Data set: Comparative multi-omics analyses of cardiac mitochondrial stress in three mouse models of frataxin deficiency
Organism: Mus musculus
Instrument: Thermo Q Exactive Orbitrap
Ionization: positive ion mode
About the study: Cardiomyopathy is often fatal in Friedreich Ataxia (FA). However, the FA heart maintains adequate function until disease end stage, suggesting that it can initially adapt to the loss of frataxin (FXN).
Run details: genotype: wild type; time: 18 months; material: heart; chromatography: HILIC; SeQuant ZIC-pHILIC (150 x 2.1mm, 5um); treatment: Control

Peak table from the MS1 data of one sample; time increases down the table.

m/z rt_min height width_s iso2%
160.062 5.46 5.4e4 15 -
158.044 5.48 6.8e4 13 -
115.069 5.53 2.4e5 7 -
130.123 5.53 1.9e5 19 -
113.071 5.53 1.5e5 13 -
225.167 5.53 3.2e4 39 -
252.139 5.53 3.1e4 15 -
166.086 5.53 2.9e4 45 -
196.097 5.55 7.0e4 17 -
220.064 5.57 5.0e4 13 -
253.128 5.59 6.4e4 12 -
275.110 5.62 9.0e4 13 -
270.154 5.62 8.8e4 15 -
104.070 5.64 2.8e5 31 -
175.144 5.64 7.0e4 12 -
203.139 5.68 3.2e4 12 -
177.074 5.70 2.2e5 12 -
228.122 5.70 1.4e5 9 -
274.164 5.70 8.3e4 13 -
265.081 5.70 4.6e4 9 -
325.154 5.70 4.2e4 12 -
221.025 5.70 3.3e4 13 -
164.067 5.70 3.1e4 33 -
152.022 5.73 4.5e5 9 8
158.030 5.73 1.0e5 12 -
86.071 5.73 8.3e4 12 -
237.083 5.73 3.2e4 10 -
180.105 5.73 3.0e4 38 -
218.051 5.73 2.9e4 10 -
326.207 5.73 2.9e4 43 -
158.154 5.75 4.5e5 90 -
196.064 5.75 2.0e5 17 -
114.069 5.75 1.6e5 12 29
149.071 5.75 3.3e4 35 -
271.092 5.75 3.0e4 13 -
233.149 5.77 8.3e4 16 -
166.072 5.77 7.2e4 13 -
170.096 5.77 6.9e4 25 -
196.004 5.77 3.5e4 90 -
186.091 5.77 3.5e4 18 -
261.159 5.77 3.1e4 15 -
144.065 5.79 7.3e4 15 -
146.111 5.79 3.7e4 5 -
224.128 5.79 3.4e4 19 -
88.076 5.84 1.6e5 15 -
247.004 5.84 1.0e5 62 18
102.128 5.86 2.5e5 16 -
104.992 5.86 1.5e5 183 -
270.170 5.88 3.0e5 18 -
210.134 5.88 9.3e4 13 -
206.027 5.88 8.8e4 55 -
87.044 5.88 5.1e4 16 -
329.006 5.88 4.2e4 66 -
176.139 5.95 1.4e5 18 -
186.124 5.95 1.1e5 95 -
85.028 5.95 5.4e4 9 -
180.105 5.95 3.8e4 21 -
234.133 5.95 3.8e4 19 -
212.074 5.95 3.0e4 12 -
240.120 5.97 1.9e5 12 -
219.136 5.97 9.4e4 13 -
102.091 5.97 6.2e4 40 -
342.238 5.97 4.2e4 17 -
319.054 5.97 3.5e4 155 -
371.043 5.97 3.1e4 15 -
105.042 5.99 2.9e5 51 -
150.091 5.99 1.1e5 18 -
159.065 5.99 7.8e4 12 -
216.170 5.99 6.2e4 11 -
374.018 5.99 5.4e4 15 -
146.154 5.99 3.3e4 20 -
138.055 6.01 4.4e5 10 -
327.067 6.01 8.8e4 14 -
196.108 6.01 8.2e4 11 -
275.075 6.01 7.8e4 9 -
290.099 6.01 7.5e4 14 -
148.097 6.01 5.7e4 12 -
126.066 6.01 5.6e4 43 -
555.092 6.01 5.4e4 14 -
215.139 6.01 5.3e4 14 -
327.014 6.01 3.9e4 11 -
248.064 6.01 3.5e4 10 -
593.118 6.01 3.3e4 10 -
289.040 6.03 3.7e5 15 -
325.017 6.03 1.3e5 14 -
250.051 6.03 1.2e5 11 -
189.123 6.03 4.6e4 10 -
236.072 6.03 3.4e4 27 -
116.107 6.05 4.5e5 23 -
132.102 6.05 1.6e5 209 -
194.085 6.05 5.4e4 219 -
305.014 6.05 4.5e4 11 -
104.070 6.07 3.7e5 36 -
70.065 6.07 1.2e5 6 -
368.094 6.07 5.9e4 13 -
127.123 6.07 4.9e4 13 -
292.035 6.07 4.8e4 35 -
441.062 6.07 3.1e4 14 -
311.022 6.09 7.2e4 19 -
235.080 6.09 7.2e4 32 -
390.075 6.09 4.4e4 13 -
346.999 6.09 4.3e4 17 -
290.043 6.09 4.1e4 13 -
431.052 6.09 4.1e4 17 -
263.136 6.09 4.0e4 14 -
83.058 6.09 3.4e4 32 -
189.073 6.09 3.2e4 11 -
373.022 6.09 3.2e4 14 -
137.046 6.12 3.7e5 6 -
84.057 6.12 5.8e4 10 -
216.071 6.12 3.1e4 6 -
462.190 6.12 3.0e4 14 -
105.042 6.14 3.2e5 10 -
402.212 6.14 1.2e5 14 -
469.301 6.14 5.9e4 9 -
114.055 6.14 4.9e4 11 -
175.045 6.14 4.9e4 9 -
758.221 6.14 3.3e4 48 -
82.052 6.16 3.0e5 206 -
159.028 6.16 2.0e5 5 -
90.055 6.16 1.1e5 9 -
125.083 6.16 5.1e4 11 -
166.123 6.18 3.4e5 33 -
139.098 6.18 3.0e5 17 -
70.065 6.18 2.3e5 10 -
72.080 6.18 2.2e5 13 -
267.110 6.18 1.9e5 13 -
142.086 6.18 1.7e5 10 -
139.050 6.18 1.4e5 11 -
233.113 6.18 1.0e5 10 -
129.102 6.18 8.9e4 11 -
134.060 6.18 7.7e4 14 -
159.100 6.18 4.5e4 100 -
70.063 6.18 4.3e4 10 -
198.168 6.18 4.2e4 24 -
72.079 6.18 3.8e4 13 -
207.081 6.18 3.5e4 18 -
318.191 6.20 2.1e5 15 -
121.039 6.20 6.4e4 11 -
112.039 6.20 3.4e4 11 -
229.170 6.22 4.4e5 15 -
229.136 6.22 2.0e5 16 -
229.192 6.22 1.2e5 16 -
168.946 6.22 4.7e4 9 -
155.081 6.22 4.1e4 39 -
186.995 6.22 3.3e4 9 -
229.227 6.24 8.2e4 277 -
114.055 6.24 4.7e4 6 -
120.102 6.26 1.2e5 10 -
434.195 6.26 3.6e4 13 -
205.060 6.30 5.1e4 17 -
114.055 6.30 3.5e4 36 -
130.123 6.30 3.2e4 31 -
276.180 6.33 5.4e5 13 -
202.991 6.33 1.7e5 13 -
137.040 6.33 7.9e4 9 -
178.072 6.33 6.9e4 13 -
196.983 6.33 6.2e4 13 -
200.034 6.33 5.0e4 18 -
244.089 6.35 1.2e5 18 -
194.138 6.35 3.4e4 10 -
181.009 6.37 4.9e5 13 -
136.062 6.37 4.7e5 22 -
138.043 6.37 1.5e5 13 -
118.122 6.37 1.4e5 5 -
279.068 6.37 8.4e4 12 -
160.025 6.37 7.4e4 10 -
273.084 6.37 7.3e4 8 -
192.105 6.37 5.8e4 12 -
122.554 6.37 5.1e4 10 -
311.040 6.37 4.8e4 10 -
246.134 6.37 4.2e4 13 -
339.030 6.37 4.2e4 8 -
260.062 6.37 4.1e4 13 -
219.133 6.37 3.7e4 10 -
392.097 6.37 3.6e4 9 -
317.048 6.37 3.0e4 8 -
184.057 6.39 2.8e5 20 15
210.149 6.39 2.7e5 43 -
121.072 6.39 4.9e4 10 -
231.084 6.39 4.5e4 9 -
154.072 6.39 4.1e4 9 -
323.021 6.39 3.5e4 13 -
102.066 6.41 1.9e5 13 -
195.099 6.41 1.7e5 12 -
225.083 6.41 1.6e5 17 12
222.036 6.41 7.1e4 12 -
215.103 6.41 7.0e4 11 -
218.966 6.41 3.7e4 12 -
203.062 6.43 2.9e5 17 -
112.087 6.43 1.3e5 134 -
180.102 6.43 4.9e4 16 -
222.148 6.43 3.4e4 30 -
164.107 6.46 8.3e4 25 -
120.056 6.48 4.2e4 43 -
178.086 6.50 1.1e5 13 -
225.033 6.50 8.7e4 11 -
260.160 6.50 4.2e4 16 -
277.103 6.52 4.1e4 12 -
299.084 6.52 3.1e4 16 -
128.953 6.55 5.2e5 15 -
182.081 6.55 4.7e5 12 -
132.102 6.55 2.4e5 18 -
247.004 6.55 1.4e5 16 14
80.948 6.55 3.6e4 25 -
112.050 6.57 2.3e5 12 -
228.098 6.57 6.9e4 11 -
250.079 6.57 5.3e4 15 -
168.946 6.57 5.2e4 16 -
189.123 6.57 4.3e4 13 -
148.993 6.57 3.8e4 24 -
122.096 6.59 5.5e4 39 -
206.048 6.59 3.0e4 9 -
202.155 6.61 2.9e5 8 -
144.927 6.61 8.3e4 17 -
316.080 6.61 5.2e4 18 -
140.070 6.61 5.1e4 12 -
172.116 6.61 4.8e4 33 -
208.133 6.61 4.7e4 26 -
200.128 6.61 4.2e4 13 -
206.027 6.63 8.4e4 27 -
165.102 6.63 5.8e4 20 -
174.149 6.63 4.4e4 22 -
146.980 6.63 4.3e4 19 -
149.107 6.63 3.4e4 17 -
206.139 6.63 3.1e4 9 -
190.155 6.63 3.1e4 10 -
169.061 6.66 3.4e5 16 -
219.170 6.66 2.7e5 8 -
102.091 6.66 1.7e5 13 -
244.111 6.66 5.8e4 12 -
200.997 6.66 3.2e4 30 -
132.102 6.68 5.1e5 12 -
258.170 6.68 2.9e5 13 -
328.223 6.68 7.7e4 18 -
207.170 6.68 7.6e4 9 -
250.043 6.68 4.9e4 14 -
84.081 6.68 4.4e4 35 -
180.105 6.68 4.4e4 25 -
150.077 6.68 4.0e4 13 -
151.137 6.70 1.3e5 13 -
120.076 6.70 3.3e4 8 -
144.982 6.72 9.2e4 25 -
270.058 6.72 6.6e4 12 -
226.024 6.72 5.5e4 12 -
295.027 6.72 4.9e4 10 -
196.064 6.72 4.2e4 10 -
274.139 6.72 3.6e4 12 -
518.213 6.72 3.3e4 8 -
136.062 6.74 4.7e5 43 -
104.070 6.74 3.8e5 54 -
118.065 6.74 2.7e5 11 -
144.081 6.74 2.4e5 10 -
397.110 6.74 1.1e5 9 -
149.060 6.74 8.8e4 14 -
190.086 6.74 7.8e4 12 -
292.053 6.74 7.7e4 14 -
131.049 6.74 6.0e4 10 -
167.083 6.74 5.5e4 9 -
421.137 6.74 4.5e4 9 -
457.119 6.74 4.3e4 10 -
255.091 6.74 4.1e4 13 -
416.142 6.74 4.1e4 9 -
152.070 6.74 3.8e4 31 -
540.195 6.74 3.6e4 6 -
248.076 6.74 3.4e4 10 -
562.176 6.74 3.1e4 6 -
188.032 6.74 3.0e4 21 -
151.150 6.76 2.0e5 9 -
289.103 6.76 1.4e5 10 14
311.085 6.76 1.2e5 14 -
207.112 6.76 1.0e5 11 -
103.054 6.76 9.8e4 10 -
336.042 6.76 9.4e4 8 -
103.087 6.76 4.7e4 253 -
173.126 6.76 4.2e4 9 -
151.133 6.76 3.8e4 8 -
251.076 6.76 3.7e4 10 -
392.287 6.76 3.5e4 22 -
413.155 6.76 3.0e4 6 -
139.084 6.78 1.3e5 11 -
134.129 6.78 1.2e5 15 -
352.061 6.78 6.8e4 18 -
179.064 6.78 6.2e4 43 -
114.031 6.78 5.8e4 11 -
190.008 6.78 3.2e4 9 -
85.028 6.81 1.8e5 5 -
148.982 6.81 1.8e5 9 -
77.073 6.81 7.8e4 9 -
227.139 6.81 4.1e4 6 -
360.069 6.81 3.9e4 6 -
207.081 6.81 3.9e4 5 -
148.097 6.83 3.6e5 11 -
117.102 6.83 7.9e4 14 -
164.067 6.83 4.9e4 19 -
181.014 6.83 4.1e4 26 -
613.281 6.83 3.2e4 5 -
124.024 6.85 8.8e4 25 -
140.002 6.85 3.9e4 5 -
83.063 6.85 3.7e4 9 -
105.042 6.87 3.0e5 64 -
304.222 6.87 2.0e5 8 -
329.005 6.87 7.7e4 6 -
124.039 6.87 7.5e4 49 -
184.133 6.87 7.3e4 8 -
279.191 6.89 4.7e5 7 -
204.147 6.91 3.2e5 15 -
106.086 6.91 1.0e5 11 -
204.082 6.91 9.6e4 10 -
204.183 6.91 7.0e4 6 -
316.080 6.91 5.7e4 9 -
204.066 6.91 5.5e4 7 -
204.104 6.93 4.2e5 14 -
204.833 6.93 1.4e5 15 -
84.064 6.95 2.8e5 113 -
205.134 6.95 2.4e5 7 -
835.451 6.95 2.3e5 7 -
184.064 6.95 1.9e5 12 -
519.781 6.95 1.6e5 6 -
133.133 6.95 9.0e4 10 -
167.031 6.97 3.1e5 12 -
102.091 6.97 3.1e5 12 -
632.335 6.97 2.9e5 7 -
100.111 6.97 2.6e5 12 -
173.128 6.97 2.5e5 10 -
327.140 6.97 1.6e5 6 -
146.019 6.97 8.9e4 16 -
162.112 6.97 5.1e4 14 -
179.005 6.99 4.6e5 14 -
242.079 6.99 2.7e5 12 -
176.066 6.99 2.6e5 10 -
429.220 6.99 2.2e5 11 -
418.222 6.99 1.8e5 6 -
229.227 6.99 1.3e5 6 -
126.055 6.99 1.2e5 30 -
255.119 7.01 1.9e5 14 -
318.077 7.01 1.0e5 14 -
210.043 7.01 9.6e4 6 -
308.108 7.01 9.3e4 9 -
85.030 7.01 4.5e4 12 -
277.100 7.03 2.0e5 12 -
176.106 7.03 1.5e5 5 -
247.004 7.03 1.1e5 6 -
208.057 7.03 9.1e4 17 -
204.156 7.05 1.8e5 19 -
102.055 7.05 8.7e4 12 -
196.004 7.05 6.3e4 14 -
130.086 7.08 3.6e5 25 -
159.157 7.08 8.4e4 20 -
118.081 7.10 4.8e5 11 -
204.085 7.10 8.6e4 14 -
204.030 7.10 7.9e4 9 -
354.078 7.10 7.1e4 7 -
180.159 7.10 6.5e4 107 -
364.245 7.10 3.0e4 7 -
313.051 7.12 4.0e5 12 -
193.155 7.12 3.3e5 12 -
118.093 7.12 1.6e5 11 -
433.081 7.12 1.1e5 11 -
179.064 7.12 6.8e4 88 -
120.055 7.12 4.9e4 83 -
156.042 7.14 3.4e5 10 -
392.104 7.14 1.8e5 20 -
346.233 7.14 1.6e5 12 -
267.172 7.14 6.3e4 83 -
351.078 7.14 5.2e4 5 -
581.132 7.16 2.6e5 16 -
251.136 7.16 1.3e5 58 -
849.212 7.16 1.0e5 12 -
288.191 7.16 9.1e4 6 -
80.049 7.16 6.3e4 7 -
181.094 7.16 5.0e4 7 -
136.021 7.16 4.3e4 17 -
199.001 7.18 9.5e4 176 -
141.065 7.18 4.5e4 13 -
255.091 7.18 4.3e4 15 -
326.159 7.20 1.2e5 10 -
177.136 7.20 9.0e4 10 -
221.092 7.20 4.6e4 11 -
359.178 7.20 4.6e4 6 -
270.084 7.22 2.2e5 12 -
243.134 7.22 9.7e4 13 -
184.097 7.22 8.2e4 10 -
159.100 7.22 6.1e4 5 -
72.081 7.22 4.9e4 5 -
130.122 7.22 4.4e4 20 -
218.138 7.24 5.3e5 11 -
575.124 7.24 3.6e5 12 -
502.157 7.24 2.0e5 16 -
202.107 7.24 1.8e5 9 -
309.041 7.24 1.7e5 15 -
619.159 7.24 1.2e5 15 -
372.151 7.24 1.2e5 10 -
119.035 7.24 9.7e4 7 -
160.062 7.24 9.7e4 11 -
333.109 7.24 8.9e4 9 -
292.067 7.24 8.6e4 9 -
816.233 7.24 7.5e4 6 -
365.227 7.24 7.5e4 9 -
682.193 7.24 6.7e4 11 -
